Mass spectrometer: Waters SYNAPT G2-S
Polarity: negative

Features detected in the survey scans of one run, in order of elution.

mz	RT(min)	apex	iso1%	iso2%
762.751	10.50	6.7e2	-	-
621.831	10.50	2.6e2	-	-
213.910	10.50	2.0e2	-	-
275.883	10.50	1.9e2	-	-
184.863	10.50	1.8e2	-	-
107.051	10.50	1.7e2	-	-
263.957	10.50	1.7e2	-	-
762.745	10.58	7.3e2	-	-
280.895	10.58	6.2e2	-	-
748.770	10.58	4.3e2	-	-
376.897	10.58	3.2e2	-	-
294.179	10.58	2.8e2	-	-
682.789	10.58	2.2e2	-	-
594.738	10.58	1.5e2	-	-
212.909	10.64	7.1e2	-	-
726.711	10.64	2.4e2	-	-
101.941	10.64	1.9e2	-	-
720.742	10.64	1.8e2	-	-
101.924	10.64	1.7e2	-	-
246.038	10.72	3.0e2	-	-
167.031	10.72	2.2e2	-	-
233.153	10.72	1.9e2	-	-
195.905	10.78	2.1e2	-	-
690.814	10.86	4.6e2	-	-
706.783	10.86	3.8e2	-	-
689.822	10.86	3.0e2	-	-
537.876	10.86	3.0e2	-	-
820.695	10.91	4.6e2	-	-
460.854	10.91	2.1e2	-	-
662.727	10.91	1.9e2	-	-
179.054	10.97	3.4e2	-	-
586.793	10.97	3.3e2	-	-
600.769	10.97	2.8e2	-	-
224.998	10.97	2.5e2	-	-
333.921	11.05	4.1e2	-	-
754.712	11.05	2.1e2	-	-
831.739	11.05	1.9e2	-	-
444.887	11.05	1.8e2	-	-
294.181	11.11	2.3e2	-	-
784.722	11.11	1.8e2	-	-
406.847	11.19	4.2e2	-	-
279.160	11.19	4.0e2	-	-
341.192	11.19	3.5e2	-	-
296.869	11.19	2.7e2	-	-
521.900	11.19	1.6e2	-	-
584.784	11.25	6.6e2	-	-
132.867	11.25	3.2e2	-	-
836.677	11.25	2.6e2	-	-
553.861	11.25	2.0e2	-	-
824.706	11.25	1.9e2	-	-
327.124	11.25	1.6e2	-	-
686.729	11.25	1.5e2	-	-
246.036	11.33	4.4e2	-	-
341.199	11.33	4.3e2	-	-
183.011	11.33	3.0e2	-	-
168.988	11.33	2.4e2	-	-
822.745	11.33	2.3e2	-	-
181.976	11.33	2.2e2	-	-
812.670	11.33	2.1e2	-	-
674.847	11.33	2.1e2	-	-
653.775	11.33	2.0e2	-	-
454.920	11.33	1.9e2	-	-
768.700	11.33	1.8e2	-	-
670.760	11.33	1.7e2	-	-
846.708	11.38	4.4e2	-	-
418.873	11.38	2.9e2	-	-
128.034	11.38	2.7e2	-	-
197.990	11.38	2.4e2	-	-
132.900	11.38	1.5e2	-	-
187.096	11.44	5.2e2	-	-
778.725	11.44	4.7e2	-	-
810.671	11.44	1.7e2	-	-
278.967	11.44	1.7e2	-	-
386.935	11.44	1.5e2	-	-
781.729	11.44	1.4e2	-	-
622.830	11.52	6.7e2	-	-
491.348	11.52	4.2e2	-	-
165.040	11.52	2.2e2	-	-
200.857	11.58	4.8e2	-	-
432.841	11.58	4.5e2	-	-
668.761	11.58	2.9e2	-	-
730.711	11.58	2.7e2	-	-
808.730	11.58	2.3e2	-	-
263.956	11.58	2.2e2	-	-
294.180	11.66	3.0e2	-	-
664.810	11.66	2.3e2	-	-
826.789	11.72	3.4e2	-	-
574.763	11.72	2.8e2	-	-
233.153	11.72	2.3e2	-	-
181.974	11.72	2.3e2	-	-
768.685	11.72	1.8e2	-	-
832.773	11.79	3.0e2	-	-
794.775	11.79	1.8e2	-	-
637.806	11.85	3.3e2	-	-
721.761	11.85	3.1e2	-	-
244.973	11.85	2.9e2	-	-
518.805	11.85	1.9e2	-	-
847.719	11.85	1.6e2	-	-
292.982	11.91	5.1e2	-	-
807.726	11.91	1.3e2	-	-
674.838	11.91	1.2e2	-	-
834.735	11.99	3.6e2	-	-
185.006	11.99	3.2e2	-	-
689.826	11.99	3.1e2	-	-
684.728	11.99	2.8e2	-	-
838.719	11.99	2.5e2	-	-
748.812	11.99	1.6e2	-	-
308.912	12.05	5.2e2	-	-
841.774	12.05	3.6e2	-	-
712.738	12.05	3.0e2	-	-
225.953	12.05	2.7e2	-	-
349.893	12.05	2.2e2	-	-
137.024	12.05	1.8e2	-	-
360.967	12.13	3.1e2	-	-
811.745	12.13	2.1e2	-	-
180.922	12.18	3.7e2	-	-
338.860	12.18	3.3e2	-	-
389.155	12.18	3.3e2	-	-
836.672	12.18	2.5e2	-	-
712.728	12.26	5.4e2	-	-
628.774	12.26	5.1e2	-	-
642.750	12.26	4.9e2	-	-
832.732	12.26	4.7e2	-	-
794.700	12.26	3.9e2	-	-
754.708	12.26	3.7e2	-	-
205.935	12.26	3.4e2	-	-
311.197	12.26	3.1e2	-	-
670.749	12.26	2.8e2	-	-
680.790	12.26	2.7e2	-	-
476.829	12.32	4.2e2	-	-
658.722	12.32	3.8e2	-	-
770.690	12.32	2.0e2	-	-
669.762	12.32	1.9e2	-	-
213.013	12.38	9.1e2	-	-
782.722	12.38	3.3e2	-	-
195.063	12.38	2.0e2	-	-
278.967	12.38	1.3e2	-	-
239.065	12.46	3.8e2	-	-
197.990	12.46	2.9e2	-	-
792.741	12.46	2.5e2	-	-
849.747	12.46	2.5e2	-	-
768.687	12.46	2.5e2	-	-
333.932	12.46	2.4e2	-	-
364.863	12.52	5.8e2	-	-
237.942	12.52	5.0e2	-	-
265.901	12.52	3.4e2	-	-
805.725	12.52	3.0e2	-	-
128.034	12.52	2.9e2	-	-
846.692	12.52	2.9e2	-	-
327.122	12.52	1.9e2	-	-
646.746	12.52	1.7e2	-	-
722.758	12.60	7.3e2	-	-
323.165	12.60	4.4e2	-	-
726.708	12.60	4.3e2	-	-
417.880	12.60	3.0e2	-	-
684.724	12.60	2.7e2	-	-
763.748	12.60	2.2e2	-	-
808.723	12.60	2.1e2	-	-
322.888	12.65	8.0e2	-	-
516.806	12.65	6.4e2	-	-
254.903	12.65	6.0e2	-	-
350.888	12.65	4.5e2	-	-
490.805	12.65	4.2e2	-	-
847.700	12.65	3.0e2	-	-
583.109	12.65	2.4e2	-	-
574.766	12.65	2.2e2	-	-
780.727	12.65	2.1e2	-	-
532.782	12.65	2.1e2	-	-
805.602	12.65	1.9e2	-	-
181.990	12.65	1.7e2	-	-
157.011	12.73	8.0e2	-	-
425.249	12.73	6.6e2	-	-
271.060	12.73	4.2e2	-	-
213.036	12.73	3.0e2	-	-
353.209	12.73	2.7e2	-	-
735.045	12.73	2.0e2	-	-
708.791	12.73	1.5e2	-	-
409.303	12.79	6.8e2	23	-
832.724	12.79	5.6e2	-	-
135.894	12.79	4.7e2	-	-
135.970	12.79	3.0e2	-	-
392.873	12.79	2.9e2	-	-
349.894	12.79	2.5e2	-	-
172.956	12.79	2.3e2	-	-
236.960	12.79	2.0e2	-	-
397.219	12.79	1.5e2	-	-
798.698	12.79	1.3e2	-	-
447.134	12.85	4.5e2	-	-
142.995	12.85	3.7e2	-	-
151.012	12.85	3.1e2	-	-
173.081	12.85	3.0e2	-	-
144.045	12.85	2.5e2	-	-
384.186	12.85	2.4e2	-	-
265.946	12.93	4.9e2	-	-
377.154	12.93	3.5e2	-	-
395.123	12.99	4.8e2	-	-
408.845	12.99	2.8e2	-	-
137.024	12.99	2.3e2	-	-
136.891	13.07	1.2e3	-	-
351.215	13.07	1.0e3	-	-
138.019	13.07	5.6e2	-	-
121.029	13.07	5.1e2	-	-
209.077	13.07	4.3e2	-	-
196.023	13.07	4.1e2	-	-
324.884	13.07	3.8e2	-	-
560.789	13.07	3.5e2	-	-
599.080	13.07	2.8e2	-	-
165.978	13.12	8.5e2	-	-
752.710	13.12	4.9e2	-	-
406.847	13.12	4.7e2	-	-
134.060	13.12	3.5e2	-	-
600.769	13.12	3.4e2	-	-
738.743	13.12	3.4e2	-	-
810.669	13.12	3.2e2	-	-
738.778	13.12	3.1e2	-	-
280.904	13.20	1.1e3	-	-
129.975	13.20	9.8e2	-	-
820.696	13.20	8.4e2	-	-
390.874	13.20	7.8e2	-	-
848.703	13.20	7.4e2	-	-
474.832	13.20	7.4e2	-	-
183.011	13.20	6.2e2	-	-
104.954	13.20	6.0e2	-	-
569.832	13.20	5.8e2	-	-
364.866	13.20	4.4e2	-	-
515.121	13.20	4.2e2	-	-
728.708	13.20	3.8e2	-	-
586.788	13.20	3.8e2	-	-
349.906	13.20	3.7e2	-	-
172.941	13.20	2.1e2	-	-
805.739	13.20	1.9e2	-	-
584.793	13.26	1.3e3	-	-
736.736	13.26	1.2e3	-	-
196.945	13.26	1.2e3	-	-
432.848	13.26	1.1e3	-	-
638.804	13.26	1.1e3	-	-
722.763	13.26	1.1e3	-	-
830.729	13.26	9.7e2	40	-
846.705	13.26	9.3e2	-	-
626.776	13.26	8.8e2	-	-
738.733	13.26	7.8e2	-	-
668.753	13.26	7.6e2	-	-
334.915	13.26	7.0e2	-	-
710.734	13.26	6.8e2	-	-
502.833	13.26	6.6e2	-	-
748.772	13.26	6.5e2	-	-
128.959	13.26	6.2e2	-	-
662.817	13.26	6.2e2	-	-
780.717	13.26	5.8e2	-	-
544.815	13.26	5.0e2	-	-
764.788	13.26	4.5e2	-	-
145.924	13.26	3.7e2	-	-
125.928	13.26	3.6e2	-	-
337.200	13.26	3.5e2	-	-
809.741	13.26	3.5e2	-	-
333.934	13.26	3.1e2	-	-
392.869	13.26	2.9e2	-	-
805.603	13.26	2.0e2	-	-
526.845	13.32	1.2e3	-	-
694.762	13.32	1.1e3	-	-
542.818	13.32	1.1e3	-	-
832.776	13.32	1.1e3	-	-
798.783	13.32	1.1e3	-	-
678.789	13.32	1.1e3	-	-
458.859	13.32	9.5e2	-	-
826.786	13.32	9.3e2	-	-
806.770	13.32	8.2e2	-	-
806.720	13.32	7.8e2	-	-
764.746	13.32	7.5e2	-	-
570.818	13.32	7.5e2	-	-
794.690	13.32	7.1e2	-	-
538.871	13.32	6.5e2	-	-
453.917	13.32	6.4e2	-	-
822.695	13.32	6.0e2	-	-
418.875	13.32	5.6e2	-	-
510.871	13.32	5.4e2	-	-
521.901	13.32	4.8e2	-	-
596.828	13.32	4.8e2	-	-
170.943	13.32	4.5e2	-	-
664.812	13.32	4.1e2	-	-
822.746	13.32	4.0e2	-	-
528.842	13.32	3.6e2	-	-
732.798	13.32	2.9e2	-	-
206.897	13.32	2.0e2	-	-
342.868	13.40	5.2e2	-	-
114.989	13.40	3.0e2	-	-
192.926	13.46	1.2e3	-	-
344.860	13.46	1.0e3	-	-
102.933	13.46	8.2e2	-	-
136.862	13.46	7.3e2	-	-
191.917	13.46	7.0e2	-	-
338.859	13.46	5.9e2	-	-
158.978	13.46	5.6e2	-	-
129.936	13.46	5.5e2	-	-
146.923	13.46	5.4e2	-	-
224.060	13.54	9.8e2	-	-
250.837	13.54	4.6e2	-	-
168.988	13.60	1.2e3	-	-
173.870	13.60	9.8e2	-	-
261.847	13.60	9.4e2	-	-
149.994	13.60	8.6e2	-	-
265.824	13.60	7.3e2	-	-
238.075	13.60	6.3e2	-	-
184.875	13.60	5.8e2	-	-
219.844	13.60	5.1e2	-	-
309.853	13.60	3.1e2	-	-
245.065	13.60	2.9e2	-	-
194.923	13.60	2.6e2	-	-
297.824	13.60	2.3e2	-	-
217.860	13.68	6.7e2	-	-
166.909	13.68	5.1e2	-	-
375.838	13.68	3.9e2	-	-
311.831	13.68	3.6e2	-	-
263.863	13.73	9.6e2	-	-
482.802	13.73	8.2e2	-	-
323.851	13.73	8.1e2	-	-
206.971	13.73	6.7e2	-	-
279.854	13.73	6.3e2	-	-
618.773	13.73	6.0e2	-	-
407.808	13.73	5.7e2	-	-
395.774	13.73	5.0e2	-	-
178.977	13.73	4.3e2	-	-
537.757	13.73	4.1e2	-	-
595.684	13.73	4.0e2	-	-
152.923	13.73	4.0e2	-	-
401.826	13.73	3.6e2	-	-
215.867	13.73	3.6e2	-	-
495.837	13.73	3.4e2	-	-
148.900	13.73	3.4e2	-	-
193.916	13.73	3.4e2	-	-
137.898	13.73	3.3e2	-	-
434.801	13.73	3.2e2	-	-
149.928	13.73	3.1e2	-	-
486.778	13.73	3.1e2	-	-
422.814	13.73	3.0e2	-	-
379.814	13.73	3.0e2	-	-
592.717	13.73	2.9e2	-	-
388.799	13.73	2.9e2	-	-
372.899	13.73	2.7e2	-	-
231.868	13.73	2.6e2	-	-
423.812	13.73	2.6e2	-	-
492.762	13.73	2.3e2	-	-
414.783	13.73	2.2e2	-	-
460.826	13.73	1.9e2	-	-
162.982	13.73	1.4e2	-	-
211.906	13.79	1.2e3	-	-
365.881	13.79	1.2e3	-	-
492.796	13.79	1.1e3	23	-
240.901	13.79	1.1e3	-	-
143.935	13.79	1.0e3	-	-
149.907	13.79	1.0e3	-	-
294.827	13.79	1.0e3	-	-
278.850	13.79	7.9e2	-	-
427.851	13.79	6.6e2	-	-
443.823	13.79	6.2e2	-	-
354.830	13.79	6.1e2	-	-
418.838	13.79	5.9e2	-	-
605.745	13.79	5.8e2	-	-
185.883	13.79	5.7e2	-	-
225.895	13.79	5.2e2	-	-
576.745	13.79	4.8e2	-	-
469.778	13.79	4.5e2	-	-
233.928	13.79	4.2e2	-	-
272.877	13.79	4.2e2	-	-
550.788	13.79	4.2e2	-	-
190.873	13.79	4.0e2	-	-
456.783	13.79	3.9e2	48	-
452.805	13.79	3.5e2	-	-
673.733	13.79	3.3e2	-	-
437.842	13.79	3.2e2	-	-
591.712	13.79	2.3e2	-	-
199.939	13.79	1.9e2	-	-
245.874	13.79	1.8e2	-	-
546.747	13.79	1.8e2	-	-
599.729	13.79	1.5e2	-	-
163.940	13.87	9.6e2	-	-
291.880	13.87	9.5e2	-	-
240.907	13.87	9.3e2	-	-
350.853	13.87	7.0e2	-	-
241.897	13.87	6.5e2	-	-
556.805	13.87	5.4e2	-	-
359.865	13.87	5.4e2	-	-
463.760	13.87	5.3e2	-	-
495.730	13.87	5.0e2	-	-
428.788	13.87	4.4e2	-	-
335.886	13.87	4.3e2	-	-
346.835	13.87	4.1e2	-	-
531.749	13.87	3.3e2	-	-
491.798	13.87	3.3e2	-	-
369.856	13.87	3.0e2	-	-
506.763	13.87	2.8e2	-	-
346.798	13.87	2.6e2	-	-
392.773	13.87	2.4e2	-	-
514.780	13.87	2.2e2	-	-
339.819	13.87	2.2e2	-	-
312.835	13.87	2.2e2	-	-
660.707	13.87	2.0e2	-	-
610.754	13.87	1.9e2	-	-
642.730	13.87	1.8e2	-	-
741.653	13.87	1.2e2	-	-
